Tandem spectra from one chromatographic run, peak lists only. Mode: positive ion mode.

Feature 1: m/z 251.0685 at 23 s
m/z	RA
251.068	100
186.024	22
85.029	11
204.031	8
119.047	6
158.020	6
136.063	6
179.047	6
124.966	6
163.091	5

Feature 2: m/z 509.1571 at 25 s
m/z	RA
281.079	100
251.068	38
282.084	14
252.073	12
299.090	11
289.090	9
177.055	9
269.079	9
259.094	9
260.102	5

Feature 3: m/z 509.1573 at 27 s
m/z	RA
281.080	100
251.069	54
299.090	22
289.090	21
282.085	20
252.073	9
327.163	8
177.055	7
269.078	6
229.087	6

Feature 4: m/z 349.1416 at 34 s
m/z	RA
349.140	100
160.076	40
148.074	20
151.039	17
177.055	16
185.012	16
203.023	15
347.091	11
143.003	10
124.987	9

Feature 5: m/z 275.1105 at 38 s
m/z	RA
275.111	100
259.097	85
202.088	71
229.086	62
256.132	62
172.076	36
226.083	27
144.082	17
224.110	12
203.087	11

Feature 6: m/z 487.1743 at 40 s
m/z	RA
259.097	100
229.087	23
260.101	16
229.048	8
230.090	4
166.087	4
227.070	4
189.056	4
217.049	2
201.054	2

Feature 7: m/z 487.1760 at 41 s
m/z	RA
259.097	100
260.100	18
229.086	17
229.049	11
189.056	4
227.070	4
230.090	4
217.049	3
166.085	3
205.050	2

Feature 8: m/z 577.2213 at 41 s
m/z	RA
349.141	100
350.146	42
346.241	14
259.098	13
125.057	8
345.243	8
261.060	8
243.172	7
188.072	6
81.033	6

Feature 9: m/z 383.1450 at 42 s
m/z	RA
313.145	100
383.142	55
203.083	47
177.055	41
271.096	28
314.148	24
257.077	20
220.118	19
229.084	19
365.137	19

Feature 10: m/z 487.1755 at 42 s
m/z	RA
259.097	100
229.086	24
260.100	16
229.048	8
189.054	5
227.069	4
166.087	3
205.048	2
261.106	2
244.073	2

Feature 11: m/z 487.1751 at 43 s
m/z	RA
259.097	100
229.087	23
260.101	21
229.050	8
227.071	5
166.088	4
217.049	4
230.090	3
261.103	3
201.053	2

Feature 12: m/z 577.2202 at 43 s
m/z	RA
349.141	100
350.147	18
346.244	15
345.240	14
177.056	10
259.098	10
337.047	7
347.248	7
188.070	6
321.146	5

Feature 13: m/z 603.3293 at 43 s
m/z	RA
349.141	100
345.240	65
327.160	50
289.090	25
243.173	18
259.097	16
81.031	16
281.075	15
350.143	14
346.243	12

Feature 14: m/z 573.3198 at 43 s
m/z	RA
345.239	100
349.140	90
327.160	51
243.172	28
125.057	24
346.243	17
81.032	16
259.094	15
229.085	14
350.145	14

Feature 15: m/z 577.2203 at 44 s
m/z	RA
349.141	100
350.144	29
346.245	16
345.241	12
259.095	8
243.175	7
205.099	7
261.061	6
188.072	6
251.070	5

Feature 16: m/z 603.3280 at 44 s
m/z	RA
327.161	100
349.140	71
345.241	59
289.089	31
243.173	28
328.163	24
287.113	23
259.098	20
125.057	17
346.245	16

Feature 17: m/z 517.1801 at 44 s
m/z	RA
259.097	100
260.100	15
289.088	14
229.047	7
227.070	5
188.071	5
217.050	5
189.055	5
205.098	4
205.047	3

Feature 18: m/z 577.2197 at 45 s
m/z	RA
349.142	100
350.143	22
345.239	13
259.096	8
229.087	7
251.065	6
346.247	6
244.174	6
260.095	4
81.031	4

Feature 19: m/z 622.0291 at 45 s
m/z	RA
622.029	100
367.192	19
297.056	9
540.010	9
259.092	8
361.218	7
211.075	7
269.939	6
344.092	6
353.064	6

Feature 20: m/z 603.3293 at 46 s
m/z	RA
349.143	100
345.243	72
327.161	56
289.091	31
259.094	23
243.173	18
346.249	15
350.156	15
125.057	14
81.030	13

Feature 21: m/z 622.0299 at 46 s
m/z	RA
622.026	100
188.069	16
229.084	9
247.930	9
160.988	8
365.112	8
232.918	8
85.026	7
177.052	7
303.107	7

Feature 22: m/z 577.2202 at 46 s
m/z	RA
349.142	100
350.145	33
346.242	15
259.097	10
243.174	9
177.056	7
261.053	6
345.237	5
260.100	4
337.053	4

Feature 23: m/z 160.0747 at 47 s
m/z	RA
160.075	100
116.070	31
114.053	8
115.051	6
117.058	6
132.080	6
117.073	6
95.088	5
143.074	4
135.947	4

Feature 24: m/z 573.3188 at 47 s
m/z	RA
349.140	100
345.239	86
327.161	53
243.172	28
259.096	25
125.059	24
81.031	22
346.239	17
229.086	15
350.140	14

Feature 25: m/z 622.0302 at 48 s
m/z	RA
622.029	100
259.094	13
540.009	7
289.088	6
344.099	6
297.050	5
477.998	5
222.962	5
290.924	5
145.046	4

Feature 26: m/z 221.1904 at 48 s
m/z	RA
221.194	100
161.131	35
202.101	31
184.101	29
149.134	28
204.185	28
145.099	27
157.017	27
121.105	27
203.088	27

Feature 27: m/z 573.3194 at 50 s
m/z	RA
349.142	100
345.240	71
327.160	49
243.170	43
346.242	26
259.098	18
81.031	16
188.075	16
229.088	15
244.179	10

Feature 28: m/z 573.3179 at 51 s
m/z	RA
349.139	100
345.239	72
327.160	64
243.173	28
259.098	27
125.057	20
346.244	17
81.033	14
229.087	13
344.095	12

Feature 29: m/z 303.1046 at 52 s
m/z	RA
259.098	100
290.081	97
303.108	89
281.073	52
201.053	33
229.052	29
192.986	25
107.085	18
229.085	17
121.067	16

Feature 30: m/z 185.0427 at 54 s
m/z	RA
185.046	100
170.041	54
152.030	51
143.025	39
146.060	39
143.960	32
142.046	31
131.048	29
182.055	28
101.950	28

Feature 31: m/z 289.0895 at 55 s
m/z	RA
289.092	100
229.087	81
251.067	39
275.072	13
175.040	13
230.117	12
243.045	12
269.078	10
266.070	10
248.993	8

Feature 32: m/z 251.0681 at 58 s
m/z	RA
251.069	100
195.069	5
111.006	3
105.037	2
85.025	2
136.971	2
122.108	2
106.027	2
148.034	2
230.041	2

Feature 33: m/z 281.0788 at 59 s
m/z	RA
281.079	100
169.128	5
247.057	4
129.051	3
116.069	3
85.027	3
220.060	3
247.083	3
271.081	3
105.091	3

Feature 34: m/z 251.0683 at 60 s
m/z	RA
251.069	100
129.017	5
105.033	5
204.084	2
85.085	2
158.052	2
120.040	2
224.954	2
85.028	2
197.089	2

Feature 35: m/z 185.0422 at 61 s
m/z	RA
185.043	100
157.078	27
161.028	24
116.066	22
150.013	22
152.031	22
182.054	22
143.025	21
141.957	20
168.143	19

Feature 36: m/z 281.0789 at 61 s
m/z	RA
281.081	100
229.093	4
129.019	4
259.084	4
173.040	4
105.034	4
248.083	4
231.086	3
125.096	3
214.984	3

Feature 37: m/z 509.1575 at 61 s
m/z	RA
281.079	100
251.068	43
282.084	19
299.091	14
252.071	8
269.079	8
259.098	4
229.085	3
177.054	3
300.092	2

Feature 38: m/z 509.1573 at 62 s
m/z	RA
281.079	100
251.068	43
299.088	16
282.082	13
269.080	7
252.072	7
169.052	4
177.053	3
283.079	3
229.088	3

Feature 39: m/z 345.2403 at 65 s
m/z	RA
81.031	100
243.171	98
125.058	94
116.072	59
345.244	56
303.105	45
259.099	36
327.151	29
105.034	27
151.038	25

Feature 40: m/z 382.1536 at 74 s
m/z	RA
220.097	100
382.151	87
380.168	70
202.086	51
218.118	40
252.074	23
221.101	16
313.146	14
362.252	12
174.092	12

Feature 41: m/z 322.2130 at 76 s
m/z	RA
322.215	100
177.056	88
162.056	60
234.113	37
281.079	33
145.029	27
305.184	9
117.034	6
306.190	6
163.062	6

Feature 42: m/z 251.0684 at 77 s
m/z	RA
251.070	100
85.027	23
163.039	18
128.044	10
135.042	10
145.026	10
127.040	9
232.089	9
124.042	7
214.087	7

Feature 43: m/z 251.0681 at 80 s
m/z	RA
251.069	100
204.074	11
151.040	10
127.042	10
161.082	8
87.009	7
230.983	6
195.067	6
137.058	6
217.157	6

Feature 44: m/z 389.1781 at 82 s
m/z	RA
177.055	100
389.179	63
145.028	24
178.057	12
207.065	10
303.106	10
387.164	9
387.127	5
149.060	5
207.140	4

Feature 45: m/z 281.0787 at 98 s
m/z	RA
281.076	100
177.056	23
120.046	17
145.030	17
279.168	17
179.060	15
141.018	14
251.084	14
202.116	12
109.025	11

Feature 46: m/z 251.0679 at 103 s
m/z	RA
107.049	100
251.068	82
91.053	51
192.065	51
134.045	40
104.032	24
131.053	23
233.112	23
130.074	22
182.997	22

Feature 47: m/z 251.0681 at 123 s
m/z	RA
251.071	100
129.070	19
233.116	17
170.071	14
127.038	14
249.115	13
206.082	12
97.028	12
244.113	11
147.074	10

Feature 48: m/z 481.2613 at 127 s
m/z	RA
481.261	100
251.068	99
269.081	14
318.098	12
149.095	8
177.057	7
479.243	7
252.070	7
167.106	7
302.067	7

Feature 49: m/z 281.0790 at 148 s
m/z	RA
281.076	100
220.130	15
279.096	14
273.096	13
263.098	12
145.088	12
81.033	11
224.047	11
79.955	11
221.130	11

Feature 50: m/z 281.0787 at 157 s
m/z	RA
281.080	100
182.075	19
265.188	15
189.065	12
269.099	12
175.051	12
147.111	12
266.111	12
135.083	11
131.078	10

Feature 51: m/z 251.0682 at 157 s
m/z	RA
251.071	100
105.071	23
182.118	22
121.032	16
166.087	14
91.055	14
95.051	13
212.100	13
116.070	13
128.041	13

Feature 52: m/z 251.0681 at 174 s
m/z	RA
251.068	100
119.083	9
232.065	9
192.139	8
207.079	8
225.042	8
101.056	8
195.067	8
95.084	8
191.098	8

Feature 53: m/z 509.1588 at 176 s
m/z	RA
281.079	100
242.117	90
251.067	51
260.127	45
207.067	38
188.070	35
181.051	29
177.057	25
299.092	19
175.037	19

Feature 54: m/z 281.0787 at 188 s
m/z	RA
281.082	100
105.033	13
173.047	12
129.072	10
223.101	9
279.172	8
196.067	8
161.130	7
239.098	7
263.124	7

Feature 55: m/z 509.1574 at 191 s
m/z	RA
281.079	100
251.068	76
348.107	48
177.055	44
207.067	34
282.084	25
299.091	21
333.087	20
318.062	18
252.072	14

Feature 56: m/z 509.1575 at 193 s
m/z	RA
281.079	100
251.068	49
177.055	23
282.084	21
242.119	19
348.106	18
299.091	17
176.069	10
244.102	10
287.081	9

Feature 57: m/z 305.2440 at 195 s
m/z	RA
132.102	100
305.242	41
200.166	39
133.109	9
177.057	8
219.067	7
144.099	6
259.102	5
189.055	4
120.080	4

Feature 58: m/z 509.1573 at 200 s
m/z	RA
281.079	100
251.069	66
507.215	28
177.055	25
299.091	18
282.082	18
337.049	8
252.074	7
269.077	6
491.298	5

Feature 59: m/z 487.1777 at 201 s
m/z	RA
177.055	100
259.097	89
145.028	33
229.086	20
163.075	19
325.108	19
229.050	17
260.099	15
121.029	14
219.173	14

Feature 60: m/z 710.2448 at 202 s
m/z	RA
153.055	100
500.157	82
468.128	60
694.251	47
177.055	40
207.066	34
293.081	32
325.109	31
530.165	28
501.159	27

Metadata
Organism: Citrus sinensis
Mass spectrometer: maXis 4G
Preparation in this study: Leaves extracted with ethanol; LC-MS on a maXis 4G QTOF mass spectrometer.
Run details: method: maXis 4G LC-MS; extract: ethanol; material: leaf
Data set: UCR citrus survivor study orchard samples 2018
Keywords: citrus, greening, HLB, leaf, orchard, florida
